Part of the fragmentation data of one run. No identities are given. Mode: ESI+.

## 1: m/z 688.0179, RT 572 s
686.0206 : 54; 685.5137 : 100; 685.0179 : 87; 330.2356 : 19; 298.7361 : 33; 272.1982 : 18; 269.7177 : 18; 233.1746 : 34; 173.1531 : 25; 115.1131 : 23

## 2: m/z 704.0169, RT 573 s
702.5112 : 7; 700.9923 : 7; 700.4932 : 6; 699.9887 : 7; 699.4989 : 6; 366.1399 : 22; 365.1349 : 100; 309.2820 : 7; 283.2634 : 7; 255.2304 : 7

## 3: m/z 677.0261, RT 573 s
675.5032 : 3; 675.0141 : 4; 367.1373 : 4; 366.1385 : 15; 365.1357 : 100; 338.1095 : 9; 337.1043 : 45; 283.2643 : 5; 233.1723 : 3; 173.1528 : 3

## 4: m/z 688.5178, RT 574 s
686.5204 : 45; 686.0172 : 41; 685.5184 : 100; 685.0148 : 67; 269.7180 : 25; 233.1774 : 36; 231.1946 : 37; 173.1535 : 98; 117.0908 : 30; 115.1121 : 35

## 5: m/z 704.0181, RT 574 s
702.5175 : 7; 701.5347 : 6; 701.5019 : 7; 700.9855 : 4; 700.4890 : 8; 699.9947 : 8; 366.1384 : 12; 365.1361 : 100; 337.0996 : 3; 311.2867 : 4

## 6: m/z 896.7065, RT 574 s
894.6902 : 56; 892.5021 : 35; 307.2623 : 38; 303.9603 : 40; 233.1809 : 37; 231.2242 : 46; 231.1942 : 54; 209.1484 : 37; 117.0898 : 100; 115.1095 : 87

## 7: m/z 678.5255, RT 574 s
676.6070 : 5; 676.4992 : 3; 675.5133 : 3; 367.1369 : 3; 366.1388 : 21; 365.1357 : 100; 338.1082 : 9; 337.1043 : 50; 255.2338 : 3; 173.1524 : 3

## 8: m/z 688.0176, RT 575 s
686.5128 : 30; 686.0175 : 38; 685.5206 : 75; 685.0162 : 81; 327.7573 : 40; 301.2192 : 33; 269.7179 : 40; 231.1940 : 54; 214.1546 : 40; 173.1540 : 100

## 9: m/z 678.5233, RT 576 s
676.6263 : 3; 675.5486 : 3; 366.1386 : 28; 365.1358 : 100; 338.1079 : 10; 337.1042 : 45; 291.2125 : 3; 283.2613 : 4; 233.1799 : 3; 173.1564 : 3

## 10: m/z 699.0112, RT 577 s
697.5069 : 15; 697.0119 : 44; 696.5095 : 73; 696.0074 : 100; 330.2390 : 15; 272.1960 : 24; 243.1758 : 25; 214.1550 : 55; 185.1340 : 16; 173.1544 : 40

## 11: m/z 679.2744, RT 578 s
366.1381 : 50; 365.1364 : 100; 339.1241 : 6; 338.1071 : 13; 337.1036 : 65; 283.2723 : 5; 185.1349 : 5; 175.1323 : 6; 173.1498 : 6; 117.0878 : 5

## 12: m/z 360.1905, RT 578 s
164.0776 : 10; 163.0757 : 100; 162.0762 : 2; 106.0378 : 5; 105.0336 : 34

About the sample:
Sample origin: Homo sapiens
Instrument: maXis
Material: skin swab
Study: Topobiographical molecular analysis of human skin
